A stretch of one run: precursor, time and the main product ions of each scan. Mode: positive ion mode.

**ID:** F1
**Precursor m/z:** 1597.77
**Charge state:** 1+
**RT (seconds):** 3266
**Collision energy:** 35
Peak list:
1578.82 | 55
1576.09 | 28
1575.46 | 100
1573.55 | 52
1567.94 | 85
1543.39 | 30
1525.90 | 35
1516.78 | 42
1501.23 | 30
1499.93 | 42
1481.32 | 32
1480.24 | 58
1471.04 | 27
1452.46 | 14
1428.96 | 14
1337.48 | 22
1320.38 | 33
1305.12 | 22
1300.85 | 23
1296.58 | 30
1285.80 | 33
1265.94 | 26
1264.88 | 11
1243.34 | 17
1195.17 | 68
1159.59 | 14
1083.82 | 16
1081.35 | 19
1012.70 | 25
976.54 | 19
970.67 | 15
915.64 | 18
812.14 | 16
714.76 | 12
581.28 | 12
527.50 | 15

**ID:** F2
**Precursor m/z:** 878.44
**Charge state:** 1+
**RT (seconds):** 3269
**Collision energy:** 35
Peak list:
861.41 | 96
860.58 | 100
859.86 | 97
859.21 | 15
857.96 | 20
850.52 | 37
849.71 | 19
843.62 | 17
842.76 | 6
841.90 | 36
839.97 | 7
834.58 | 11
833.62 | 16
832.72 | 16
831.87 | 20
830.99 | 6
818.37 | 17
817.11 | 5
805.63 | 7
791.83 | 8
789.93 | 5
779.11 | 10
765.23 | 49
763.81 | 33
762.49 | 11
761.51 | 20
742.33 | 5
741.59 | 8
720.19 | 7
692.49 | 13
666.42 | 12
664.44 | 10
651.40 | 7
646.36 | 7
551.32 | 7
480.47 | 6

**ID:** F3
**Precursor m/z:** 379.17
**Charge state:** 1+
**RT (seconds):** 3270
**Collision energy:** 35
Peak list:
378.79 | 4
362.10 | 8
361.08 | 44
360.36 | 13
359.08 | 5
351.07 | 5
342.81 | 6
337.98 | 8
334.53 | 5
333.17 | 100
317.18 | 5

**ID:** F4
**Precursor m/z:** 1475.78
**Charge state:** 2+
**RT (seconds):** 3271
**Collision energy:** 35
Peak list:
1908.73 | 44
1904.19 | 22
1851.15 | 26
1835.36 | 15
1788.03 | 24
1723.43 | 16
1584.08 | 15
1582.32 | 24
1575.82 | 19
1458.71 | 21
1457.68 | 51
1456.97 | 56
1453.07 | 42
1444.39 | 29
1431.58 | 24
1430.54 | 23
1429.57 | 28
1428.78 | 100
1427.03 | 15
1396.28 | 77
1376.45 | 25
1375.24 | 23
1360.81 | 45
1355.65 | 22
1345.82 | 20
1331.40 | 18
1322.53 | 17
1272.78 | 32
1254.78 | 16
1244.76 | 15
1186.65 | 18
1169.00 | 18
1107.39 | 16
1091.02 | 15
1089.92 | 17
990.20 | 15

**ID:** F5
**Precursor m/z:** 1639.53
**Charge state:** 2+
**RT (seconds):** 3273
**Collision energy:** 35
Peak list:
1951.64 | 33
1855.22 | 11
1705.89 | 13
1622.23 | 11
1621.41 | 18
1620.50 | 61
1618.01 | 100
1616.77 | 21
1615.79 | 23
1612.02 | 17
1611.10 | 21
1604.71 | 10
1601.84 | 10
1595.87 | 12
1582.17 | 59
1574.76 | 18
1568.36 | 13
1562.57 | 43
1553.97 | 17
1476.84 | 10
1444.93 | 11
1417.15 | 9
1349.51 | 14
1347.43 | 13
1320.57 | 18
1319.27 | 14
1317.65 | 9
1316.22 | 11
1259.87 | 21
1068.41 | 23
984.46 | 32
926.62 | 16
894.83 | 15
834.54 | 11
805.39 | 14
614.71 | 14

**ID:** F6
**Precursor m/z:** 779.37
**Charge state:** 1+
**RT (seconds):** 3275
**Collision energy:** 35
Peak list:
762.47 | 47
761.24 | 100
760.39 | 37
758.84 | 21
751.48 | 21
750.86 | 7
747.09 | 4
744.45 | 8
743.28 | 18
742.47 | 8
741.18 | 8
735.56 | 6
734.66 | 16
732.99 | 10
719.10 | 6
716.13 | 6
714.52 | 5
706.93 | 5
685.05 | 6
668.45 | 5
666.32 | 16
665.19 | 8
664.37 | 24
658.15 | 4
647.33 | 10
646.30 | 4
643.09 | 6
636.28 | 5
622.65 | 4
591.40 | 5
551.17 | 11
534.36 | 7
514.24 | 4
480.28 | 9
437.22 | 11

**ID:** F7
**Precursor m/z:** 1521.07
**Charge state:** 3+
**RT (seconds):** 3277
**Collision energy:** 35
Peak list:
1974.35 | 76
1945.42 | 30
1907.16 | 36
1857.99 | 48
1803.50 | 70
1763.13 | 40
1670.58 | 42
1659.80 | 51
1646.60 | 27
1645.38 | 68
1619.34 | 28
1575.56 | 26
1565.25 | 61
1564.60 | 83
1563.06 | 49
1556.44 | 41
1529.71 | 43
1502.81 | 100
1501.28 | 29
1499.80 | 62
1485.71 | 31
1484.20 | 29
1474.12 | 75
1473.20 | 34
1417.69 | 54
1400.77 | 41
1391.45 | 33
1380.17 | 30
1371.59 | 27
1352.42 | 34
1292.31 | 41
1290.72 | 36
1156.91 | 29
1023.24 | 31
954.09 | 45
914.59 | 34

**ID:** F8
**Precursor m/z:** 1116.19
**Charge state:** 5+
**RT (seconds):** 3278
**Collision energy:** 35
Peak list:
1523.88 | 16
1446.71 | 20
1445.67 | 23
1344.03 | 23
1343.12 | 25
1325.56 | 29
1299.62 | 16
1285.73 | 16
1274.82 | 16
1241.15 | 21
1228.75 | 23
1209.46 | 19
1200.09 | 25
1184.05 | 27
1176.87 | 15
1175.89 | 16
1160.54 | 18
1102.63 | 18
1100.16 | 30
1099.21 | 90
1098.24 | 48
1097.49 | 100
1095.83 | 20
1080.73 | 21
1079.63 | 48
1071.96 | 18
1071.02 | 15
1056.49 | 29
1052.54 | 19
1039.85 | 19
1015.57 | 17
959.97 | 28
959.04 | 21
937.21 | 15
932.58 | 14
845.14 | 19

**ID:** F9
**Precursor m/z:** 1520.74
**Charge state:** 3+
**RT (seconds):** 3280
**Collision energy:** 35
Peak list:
1955.86 | 21
1926.69 | 16
1898.20 | 29
1857.06 | 16
1847.84 | 22
1796.20 | 14
1766.11 | 23
1725.99 | 17
1724.19 | 39
1720.31 | 33
1685.18 | 55
1635.31 | 51
1589.79 | 19
1529.80 | 22
1501.65 | 14
1492.03 | 100
1485.07 | 17
1482.87 | 12
1482.00 | 21
1475.76 | 53
1446.18 | 16
1420.49 | 15
1411.25 | 15
1409.66 | 14
1391.73 | 46
1364.98 | 14
1286.77 | 13
1259.84 | 20
1193.71 | 14
1099.84 | 28
1075.58 | 18
1022.87 | 12
943.49 | 14
915.46 | 14
639.23 | 19
463.54 | 12

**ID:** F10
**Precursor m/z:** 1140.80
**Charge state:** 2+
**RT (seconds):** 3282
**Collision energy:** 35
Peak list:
1526.28 | 28
1417.93 | 19
1317.95 | 16
1243.39 | 24
1223.01 | 36
1194.69 | 26
1184.99 | 18
1182.86 | 23
1129.04 | 16
1123.70 | 15
1122.79 | 48
1121.97 | 100
1119.98 | 33
1117.58 | 29
1113.62 | 17
1107.68 | 33
1105.00 | 23
1104.00 | 36
1101.78 | 19
1099.91 | 17
1097.42 | 19
1094.76 | 25
1086.64 | 16
1085.60 | 17
1084.66 | 25
1081.10 | 16
1079.85 | 22
1068.81 | 28
1059.82 | 25
1053.07 | 19
1045.99 | 17
1030.27 | 20
1027.05 | 17
1025.96 | 31
1005.02 | 19
899.46 | 17

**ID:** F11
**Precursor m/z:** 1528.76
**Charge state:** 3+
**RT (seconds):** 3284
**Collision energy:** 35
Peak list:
1996.13 | 46
1982.84 | 21
1971.20 | 27
1936.26 | 23
1900.71 | 25
1898.61 | 38
1871.16 | 24
1868.97 | 16
1819.66 | 18
1815.73 | 34
1803.46 | 26
1802.51 | 23
1757.84 | 38
1757.12 | 27
1651.74 | 40
1642.91 | 32
1627.60 | 22
1550.98 | 58
1509.84 | 62
1508.62 | 60
1506.78 | 100
1490.27 | 46
1485.75 | 26
1484.59 | 25
1472.81 | 20
1468.24 | 30
1464.36 | 41
1461.49 | 25
1418.12 | 22
1394.24 | 20
1300.65 | 16
1229.09 | 19
1163.96 | 22
978.64 | 24
958.57 | 21
752.27 | 18

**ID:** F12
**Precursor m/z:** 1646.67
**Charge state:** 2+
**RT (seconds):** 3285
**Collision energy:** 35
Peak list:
1880.78 | 26
1855.30 | 41
1853.83 | 18
1818.57 | 89
1784.01 | 14
1693.71 | 59
1644.67 | 63
1627.80 | 36
1618.79 | 21
1609.55 | 20
1608.17 | 13
1605.22 | 15
1601.76 | 74
1600.16 | 58
1592.89 | 65
1590.36 | 23
1585.10 | 100
1583.96 | 23
1581.95 | 31
1571.49 | 17
1570.27 | 16
1553.92 | 12
1527.99 | 17
1513.84 | 12
1509.91 | 22
1495.76 | 19
1469.66 | 48
1427.97 | 15
1372.93 | 12
1359.79 | 16
1336.85 | 24
1257.88 | 11
1208.64 | 16
1191.48 | 13
1158.79 | 12
887.98 | 11

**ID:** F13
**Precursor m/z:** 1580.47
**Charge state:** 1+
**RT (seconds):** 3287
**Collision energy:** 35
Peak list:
1561.72 | 38
1559.19 | 100
1557.60 | 14
1554.65 | 19
1554.03 | 11
1550.49 | 9
1547.94 | 20
1544.17 | 20
1541.79 | 43
1537.20 | 15
1535.79 | 60
1534.61 | 15
1531.87 | 10
1527.07 | 28
1523.10 | 28
1515.90 | 14
1495.40 | 17
1487.51 | 17
1484.24 | 25
1456.83 | 12
1443.74 | 32
1419.56 | 17
1417.01 | 12
1381.98 | 10
1344.03 | 16
1307.37 | 11
1257.21 | 20
1249.85 | 10
1214.76 | 12
1191.44 | 18
1179.65 | 19
1129.01 | 14
1124.58 | 12
980.32 | 16
818.34 | 25
760.47 | 10

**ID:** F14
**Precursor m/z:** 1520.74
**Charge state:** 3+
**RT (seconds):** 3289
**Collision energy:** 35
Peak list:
1926.11 | 23
1905.82 | 24
1904.90 | 55
1884.63 | 41
1852.26 | 24
1818.40 | 21
1808.31 | 42
1803.65 | 24
1784.27 | 34
1761.73 | 23
1744.42 | 26
1724.11 | 36
1690.12 | 25
1672.26 | 29
1621.86 | 34
1616.02 | 20
1613.94 | 23
1570.85 | 32
1506.49 | 22
1503.88 | 74
1502.57 | 100
1501.64 | 28
1493.29 | 27
1483.17 | 36
1481.90 | 21
1473.47 | 28
1468.96 | 25
1467.16 | 22
1458.56 | 22
1440.91 | 25
1392.17 | 29
1227.80 | 26
1218.53 | 38
1165.56 | 23
1064.56 | 23
752.57 | 31

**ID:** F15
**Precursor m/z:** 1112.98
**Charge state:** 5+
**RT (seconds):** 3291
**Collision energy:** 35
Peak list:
1380.95 | 34
1334.94 | 19
1316.71 | 22
1284.76 | 20
1281.73 | 39
1277.62 | 21
1266.49 | 25
1253.70 | 23
1252.94 | 24
1225.62 | 32
1224.98 | 20
1221.20 | 29
1220.40 | 37
1201.09 | 20
1196.22 | 100
1185.13 | 21
1171.77 | 25
1170.97 | 28
1100.47 | 33
1099.48 | 26
1096.69 | 24
1095.53 | 22
1094.80 | 89
1094.10 | 88
1092.38 | 22
1091.57 | 25
1083.99 | 23
1077.03 | 24
1065.33 | 26
1053.03 | 19
1045.72 | 38
1044.60 | 19
999.12 | 31
998.27 | 22
959.10 | 33
932.54 | 43

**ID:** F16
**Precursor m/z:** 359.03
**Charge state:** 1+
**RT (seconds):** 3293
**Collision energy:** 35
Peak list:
358.90 | 8
342.11 | 9
341.09 | 100
340.35 | 41
339.16 | 10
338.50 | 4
331.11 | 8
330.08 | 6
323.23 | 5
322.43 | 5
317.99 | 10
317.29 | 8
314.99 | 11
313.19 | 4
312.28 | 4
265.18 | 4
257.15 | 4
211.82 | 6

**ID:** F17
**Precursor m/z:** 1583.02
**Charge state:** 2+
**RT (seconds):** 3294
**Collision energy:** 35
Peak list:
1905.61 | 12
1856.43 | 29
1824.85 | 29
1766.87 | 30
1748.85 | 39
1746.87 | 19
1727.06 | 38
1720.72 | 20
1715.46 | 100
1709.05 | 16
1699.45 | 31
1687.32 | 47
1633.56 | 18
1599.52 | 26
1564.97 | 24
1561.11 | 21
1560.12 | 15
1558.99 | 33
1552.75 | 52
1547.22 | 15
1546.03 | 33
1540.26 | 36
1538.84 | 13
1534.74 | 48
1524.09 | 12
1520.85 | 18
1468.76 | 17
1467.63 | 34
1454.62 | 19
1423.91 | 12
1412.39 | 17
1362.53 | 12
1018.22 | 13
885.37 | 17
702.58 | 13
483.99 | 13

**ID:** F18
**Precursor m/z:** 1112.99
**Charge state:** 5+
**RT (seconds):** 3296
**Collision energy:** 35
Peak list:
1480.82 | 22
1437.49 | 26
1411.34 | 17
1389.49 | 22
1344.11 | 26
1343.31 | 21
1284.39 | 19
1281.78 | 25
1277.71 | 22
1253.84 | 63
1251.17 | 15
1249.18 | 18
1225.12 | 77
1202.23 | 18
1201.30 | 22
1196.08 | 61
1185.53 | 18
1167.34 | 15
1143.42 | 37
1097.06 | 17
1096.00 | 36
1095.07 | 46
1094.23 | 100
1092.49 | 23
1081.40 | 15
1076.56 | 36
1075.07 | 16
1065.64 | 16
1053.34 | 42
1049.74 | 17
1047.06 | 18
959.66 | 22
958.77 | 23
932.57 | 22
856.55 | 16
845.50 | 18

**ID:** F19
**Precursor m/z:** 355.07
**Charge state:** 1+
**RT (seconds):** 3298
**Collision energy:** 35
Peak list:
354.88 | 9
339.10 | 4
338.16 | 8
337.03 | 68
336.25 | 25
335.05 | 10
327.22 | 9
326.51 | 5
319.26 | 8
313.94 | 5
310.99 | 6
309.17 | 7
295.90 | 4
294.96 | 4
292.31 | 6
284.97 | 15
284.34 | 5
281.20 | 4
266.95 | 100
260.78 | 5
253.35 | 6

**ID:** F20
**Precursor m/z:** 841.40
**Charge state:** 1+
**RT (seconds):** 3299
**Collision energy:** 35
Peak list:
824.50 | 48
823.47 | 76
822.70 | 100
821.48 | 13
820.71 | 18
817.30 | 5
812.98 | 12
806.17 | 9
804.95 | 40
803.72 | 9
802.90 | 13
802.20 | 5
799.52 | 5
797.40 | 12
796.72 | 5
795.84 | 7
794.98 | 19
794.27 | 7
793.23 | 8
786.99 | 5
783.86 | 6
782.34 | 6
781.72 | 13
780.65 | 10
779.61 | 6
778.69 | 7
760.73 | 5
759.16 | 7
747.54 | 5
744.52 | 6
738.98 | 5
726.92 | 18
725.71 | 5
705.43 | 9
704.75 | 6
649.23 | 7

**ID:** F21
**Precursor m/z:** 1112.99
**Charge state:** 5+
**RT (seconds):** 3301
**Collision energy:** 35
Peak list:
1438.67 | 24
1437.56 | 28
1429.28 | 20
1381.57 | 20
1282.26 | 36
1281.53 | 20
1277.51 | 40
1266.38 | 27
1265.32 | 21
1254.18 | 24
1253.23 | 39
1251.60 | 23
1248.49 | 43
1246.29 | 23
1224.87 | 100
1220.61 | 39
1201.91 | 34
1196.34 | 44
1191.93 | 23
1172.10 | 23
1171.23 | 60
1159.77 | 25
1143.06 | 27
1095.06 | 49
1094.24 | 54
1084.84 | 27
1076.48 | 24
1075.48 | 28
1067.24 | 20
1065.54 | 24
1060.22 | 23
1053.24 | 48
1049.76 | 45
966.44 | 27
959.77 | 26
958.93 | 95

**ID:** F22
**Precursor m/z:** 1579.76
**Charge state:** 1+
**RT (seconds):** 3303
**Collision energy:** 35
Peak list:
1562.83 | 16
1561.00 | 100
1558.57 | 42
1557.31 | 18
1555.67 | 23
1554.31 | 62
1553.36 | 20
1551.82 | 53
1541.63 | 51
1531.87 | 21
1515.83 | 11
1514.62 | 19
1496.17 | 49
1471.81 | 21
1442.90 | 15
1436.54 | 57
1422.75 | 32
1387.72 | 29
1367.39 | 41
1323.95 | 30
1321.78 | 20
1261.86 | 27
1254.40 | 19
1245.56 | 47
1219.03 | 46
1205.17 | 13
1036.67 | 12
998.02 | 21
892.54 | 23
852.19 | 23
797.30 | 16
790.73 | 22
670.30 | 17
574.63 | 17
527.64 | 19
494.40 | 15

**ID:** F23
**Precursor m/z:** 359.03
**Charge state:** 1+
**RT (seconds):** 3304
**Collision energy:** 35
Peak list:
358.88 | 11
341.97 | 10
341.01 | 100
340.33 | 32
339.00 | 9
331.11 | 9
330.05 | 4
329.13 | 5
327.06 | 4
323.19 | 10
317.99 | 7
315.09 | 10
314.18 | 4
313.07 | 4
301.19 | 4
286.96 | 7
270.22 | 4
212.19 | 6

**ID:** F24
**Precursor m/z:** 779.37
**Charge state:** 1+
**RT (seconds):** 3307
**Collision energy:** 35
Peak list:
762.35 | 55
761.11 | 100
759.85 | 11
758.88 | 16
751.38 | 25
749.11 | 4
744.46 | 15
743.61 | 12
742.85 | 24
741.04 | 6
738.53 | 7
734.68 | 17
733.59 | 5
732.70 | 8
722.81 | 5
716.85 | 8
706.73 | 6
694.92 | 4
693.72 | 5
692.85 | 4
685.01 | 6
666.37 | 20
665.50 | 6
664.62 | 35
663.34 | 4
657.93 | 4
650.94 | 4
650.15 | 7
649.26 | 5
647.12 | 9
643.01 | 5
631.24 | 4
551.36 | 19
534.34 | 6
480.30 | 9
252.08 | 5

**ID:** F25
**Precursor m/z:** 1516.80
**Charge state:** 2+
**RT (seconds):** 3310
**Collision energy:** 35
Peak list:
1988.67 | 19
1945.06 | 45
1921.45 | 26
1886.72 | 50
1831.40 | 30
1819.82 | 23
1741.33 | 29
1713.17 | 38
1710.30 | 14
1689.01 | 47
1654.58 | 15
1653.82 | 27
1620.42 | 58
1497.78 | 29
1496.23 | 100
1493.97 | 21
1484.86 | 19
1484.26 | 13
1479.98 | 34
1478.89 | 13
1472.00 | 24
1462.70 | 74
1388.25 | 12
1380.60 | 19
1379.32 | 13
1341.48 | 15
1203.69 | 13
1196.85 | 13
1194.61 | 18
1156.82 | 12
1036.41 | 24
1002.34 | 16
987.66 | 17
967.13 | 23
915.18 | 12
891.03 | 13

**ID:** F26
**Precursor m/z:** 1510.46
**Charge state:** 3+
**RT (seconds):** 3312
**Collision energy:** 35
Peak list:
1957.89 | 11
1954.93 | 10
1718.59 | 7
1634.79 | 6
1588.81 | 14
1493.29 | 6
1492.58 | 12
1491.65 | 26
1489.54 | 14
1478.49 | 8
1469.91 | 9
1469.19 | 7
1464.12 | 10
1446.35 | 10
1445.57 | 100
1428.04 | 8
1423.62 | 5
1408.79 | 5
1395.77 | 5
1388.71 | 13
1387.65 | 7
1357.18 | 6
1300.71 | 7
1276.58 | 11
1271.84 | 9
1249.74 | 10
1238.46 | 6
1154.35 | 7
1109.08 | 11
1045.78 | 9
1037.71 | 7
976.71 | 7
762.78 | 6
759.75 | 13
688.48 | 7
681.30 | 6

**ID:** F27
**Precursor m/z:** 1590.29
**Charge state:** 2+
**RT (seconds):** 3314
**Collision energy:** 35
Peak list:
1966.58 | 47
1927.59 | 21
1926.65 | 20
1922.59 | 14
1905.27 | 14
1892.42 | 69
1794.62 | 39
1770.33 | 21
1757.79 | 73
1742.60 | 30
1733.58 | 68
1725.07 | 35
1686.35 | 23
1656.82 | 100
1572.74 | 32
1572.12 | 16
1570.10 | 15
1568.29 | 39
1565.89 | 24
1564.87 | 22
1560.46 | 19
1559.29 | 46
1550.08 | 52
1547.82 | 19
1545.33 | 20
1541.48 | 15
1539.85 | 26
1517.65 | 16
1433.92 | 29
1402.16 | 16
1352.79 | 20
1302.62 | 15
1284.43 | 18
1068.55 | 16
965.03 | 14
663.16 | 14

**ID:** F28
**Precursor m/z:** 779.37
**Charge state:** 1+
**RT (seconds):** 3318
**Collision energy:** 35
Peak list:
762.46 | 95
761.53 | 94
760.81 | 100
759.76 | 20
758.82 | 29
756.81 | 10
751.60 | 31
750.94 | 9
744.18 | 16
742.92 | 35
741.52 | 10
740.72 | 15
735.33 | 20
734.39 | 21
732.86 | 22
720.25 | 12
719.55 | 11
716.30 | 7
714.90 | 9
703.16 | 7
693.29 | 7
666.41 | 33
665.39 | 22
664.37 | 54
647.33 | 22
643.04 | 10
642.40 | 10
632.61 | 7
609.64 | 9
601.46 | 10
591.45 | 7
551.43 | 37
534.38 | 13
516.33 | 11
480.40 | 17
437.19 | 9

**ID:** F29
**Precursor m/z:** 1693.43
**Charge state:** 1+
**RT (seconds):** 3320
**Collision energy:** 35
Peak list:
1677.91 | 23
1675.72 | 6
1672.65 | 6
1672.02 | 100
1670.96 | 36
1660.79 | 13
1656.63 | 23
1654.96 | 4
1649.73 | 12
1649.01 | 19
1638.03 | 11
1624.04 | 7
1607.93 | 41
1606.49 | 44
1554.24 | 27
1539.14 | 20
1488.87 | 8
1415.14 | 12
1374.09 | 8
1354.91 | 7
1341.95 | 7
1304.87 | 18
1303.03 | 5
1265.01 | 7
1209.42 | 20
1111.91 | 7
1018.70 | 6
993.06 | 6
929.23 | 8
812.27 | 12
563.29 | 5

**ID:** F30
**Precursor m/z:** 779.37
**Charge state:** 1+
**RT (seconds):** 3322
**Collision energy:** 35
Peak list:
762.45 | 65
761.54 | 71
760.85 | 100
760.16 | 23
758.91 | 30
751.57 | 30
750.90 | 17
749.41 | 6
744.34 | 22
743.12 | 42
742.36 | 13
740.86 | 17
735.13 | 16
734.34 | 16
733.21 | 24
732.37 | 8
719.78 | 16
718.86 | 11
716.89 | 13
715.09 | 10
707.28 | 11
666.39 | 31
665.35 | 10
664.52 | 62
657.91 | 11
648.41 | 10
647.13 | 12
643.62 | 7
642.78 | 7
619.32 | 8
601.35 | 7
591.60 | 6
552.44 | 6
551.32 | 29
534.27 | 7
480.28 | 26

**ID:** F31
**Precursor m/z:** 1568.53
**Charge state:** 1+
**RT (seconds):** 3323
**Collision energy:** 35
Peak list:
1550.76 | 100
1549.77 | 42
1541.03 | 28
1540.04 | 49
1533.53 | 42
1532.13 | 25
1528.13 | 28
1527.05 | 34
1523.98 | 24
1519.29 | 26
1518.67 | 37
1518.01 | 30
1514.28 | 94
1505.43 | 78
1468.56 | 55
1467.18 | 41
1455.84 | 44
1431.59 | 32
1421.67 | 31
1389.85 | 33
1380.77 | 43
1345.92 | 30
1313.70 | 34
1298.78 | 28
1289.75 | 23
1177.43 | 22
1154.98 | 35
1075.50 | 33
1002.46 | 22
994.69 | 23
806.55 | 20
784.50 | 26
762.92 | 27
722.68 | 27
673.23 | 20
504.24 | 37

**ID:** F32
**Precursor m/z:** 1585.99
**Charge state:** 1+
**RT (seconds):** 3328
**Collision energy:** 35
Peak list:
1568.16 | 100
1565.16 | 7
1562.80 | 13
1557.90 | 77
1556.02 | 27
1552.98 | 31
1542.40 | 42
1541.62 | 11
1540.67 | 13
1531.94 | 10
1493.97 | 8
1488.82 | 10
1483.56 | 5
1416.77 | 15
1411.89 | 5
1403.12 | 8
1395.23 | 5
1379.02 | 7
1374.43 | 5
1370.57 | 10
1337.88 | 5
1335.20 | 12
1322.48 | 7
1317.85 | 6
1273.79 | 8
1250.35 | 5
1193.64 | 8
1083.47 | 10
932.72 | 15
876.38 | 15
875.60 | 7
840.69 | 13
807.32 | 6
798.26 | 6
671.48 | 5
545.02 | 5

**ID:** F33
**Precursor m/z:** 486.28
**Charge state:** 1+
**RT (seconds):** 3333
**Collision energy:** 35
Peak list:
477.07 | 7
469.10 | 25
468.13 | 100
467.44 | 35
466.00 | 15
458.25 | 12
450.03 | 19
449.37 | 5
448.12 | 7
444.88 | 13
443.01 | 12
442.19 | 18
441.16 | 12
440.36 | 7
439.53 | 6
429.33 | 6
428.17 | 7
427.11 | 6
426.47 | 5
424.09 | 6
422.12 | 5
412.07 | 5
400.33 | 4
392.83 | 5
391.88 | 7
389.01 | 4

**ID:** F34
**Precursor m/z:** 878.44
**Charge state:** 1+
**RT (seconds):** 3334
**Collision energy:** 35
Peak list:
861.36 | 60
860.31 | 100
859.53 | 46
857.91 | 19
850.46 | 38
849.47 | 6
843.68 | 14
842.84 | 5
841.92 | 38
839.88 | 7
834.55 | 10
833.61 | 16
832.94 | 6
831.90 | 19
818.65 | 11
817.56 | 8
816.15 | 6
792.48 | 5
789.80 | 6
784.02 | 5
779.39 | 11
765.62 | 26
764.82 | 8
764.09 | 18
763.48 | 16
761.59 | 15
749.48 | 7
747.54 | 6
741.57 | 6
708.50 | 5
692.16 | 6
666.44 | 4
664.07 | 5
651.21 | 5
650.40 | 7
551.17 | 5

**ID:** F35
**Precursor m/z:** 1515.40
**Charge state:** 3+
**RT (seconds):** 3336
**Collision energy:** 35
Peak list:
1997.75 | 32
1909.29 | 24
1832.92 | 30
1776.20 | 26
1730.97 | 83
1659.44 | 100
1614.81 | 27
1607.83 | 43
1605.79 | 25
1557.06 | 26
1547.91 | 45
1497.06 | 72
1496.31 | 56
1495.12 | 49
1483.89 | 48
1474.48 | 29
1469.25 | 39
1468.48 | 50
1447.93 | 33
1425.25 | 25
1423.57 | 24
1403.02 | 41
1353.65 | 24
1310.62 | 23
1234.57 | 34
1203.87 | 39
1182.42 | 50
1119.60 | 28
1107.39 | 85
1103.58 | 37
1094.70 | 23
1036.30 | 36
908.49 | 30
849.46 | 47
823.38 | 26
616.45 | 30

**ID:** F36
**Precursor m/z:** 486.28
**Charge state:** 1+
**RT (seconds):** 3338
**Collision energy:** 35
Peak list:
486.29 | 10
468.93 | 28
467.87 | 100
465.98 | 13
458.34 | 9
451.11 | 6
450.07 | 18
449.25 | 5
447.98 | 4
444.71 | 5
443.13 | 13
442.08 | 15
441.43 | 7
439.84 | 4
428.66 | 4
427.10 | 8
426.01 | 6
398.19 | 5
393.05 | 7
391.76 | 11
371.88 | 4

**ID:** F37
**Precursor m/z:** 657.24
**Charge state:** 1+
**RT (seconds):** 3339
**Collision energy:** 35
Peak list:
639.33 | 100
638.57 | 94
637.00 | 38
634.76 | 5
629.09 | 13
625.50 | 5
621.15 | 38
620.53 | 12
619.69 | 5
619.00 | 14
616.47 | 8
613.00 | 20
612.02 | 6
611.12 | 11
602.92 | 5
599.23 | 10
598.16 | 10
597.29 | 17
595.18 | 13
592.85 | 6
563.06 | 17
559.92 | 5
557.06 | 6
555.13 | 7
551.32 | 6
543.36 | 12
542.75 | 17
531.03 | 6
521.69 | 5
521.09 | 14
508.57 | 5
470.61 | 6
461.11 | 5
385.11 | 5
365.93 | 16
204.02 | 8

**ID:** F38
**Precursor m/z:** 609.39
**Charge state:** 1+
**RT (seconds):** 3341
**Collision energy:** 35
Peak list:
609.48 | 7
592.11 | 30
591.07 | 100
590.36 | 16
588.98 | 16
581.58 | 8
580.51 | 8
574.01 | 8
573.09 | 25
571.04 | 13
567.93 | 6
566.51 | 5
565.25 | 21
563.02 | 11
552.86 | 4
551.17 | 8
550.15 | 6
549.08 | 5
546.19 | 5
535.21 | 7
524.03 | 5
522.95 | 6
520.90 | 5
515.92 | 10
514.83 | 17
513.07 | 5
509.05 | 5
507.07 | 6
495.22 | 15
481.07 | 8
465.14 | 5
420.84 | 4

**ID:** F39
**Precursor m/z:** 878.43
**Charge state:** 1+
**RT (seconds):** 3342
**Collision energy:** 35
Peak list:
861.15 | 68
860.05 | 100
859.10 | 15
857.97 | 17
850.47 | 39
843.62 | 5
842.15 | 18
841.54 | 15
840.19 | 6
833.98 | 14
833.06 | 11
832.04 | 21
831.25 | 5
823.91 | 5
818.94 | 8
818.29 | 5
816.01 | 6
815.14 | 5
813.89 | 6
784.71 | 5
779.29 | 8
765.54 | 24
764.25 | 16
763.55 | 11
762.46 | 5
761.46 | 10
749.63 | 10
746.21 | 5
744.20 | 5
741.89 | 12
735.32 | 5
692.36 | 10
664.14 | 9
651.48 | 5
632.30 | 5
480.18 | 5

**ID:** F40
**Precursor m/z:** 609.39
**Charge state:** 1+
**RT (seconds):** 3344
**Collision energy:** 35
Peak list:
600.28 | 4
592.23 | 5
591.10 | 100
590.00 | 13
589.12 | 24
580.98 | 9
573.11 | 27
570.74 | 11
567.35 | 5
565.04 | 14
563.14 | 13
555.38 | 5
551.09 | 7
547.15 | 5
535.04 | 4
523.42 | 4
519.10 | 4
515.19 | 13
514.55 | 4
497.22 | 4
495.02 | 7
482.97 | 4
481.21 | 5

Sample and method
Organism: Homo sapiens
MS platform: Thermo LTQ XL
Material: sweat
Fraction: gel slice 2
Method: gel loaded with 175ug_Peptide
Treatment: exercise on treadmill
Sample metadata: chromatography: Reversed phase; Easy-Spray PepMap 50µm x 150µm, 100Å, 2µm
Title: The in-gel proteomic characterization of exercise-induced sweat - (part III)
Accession: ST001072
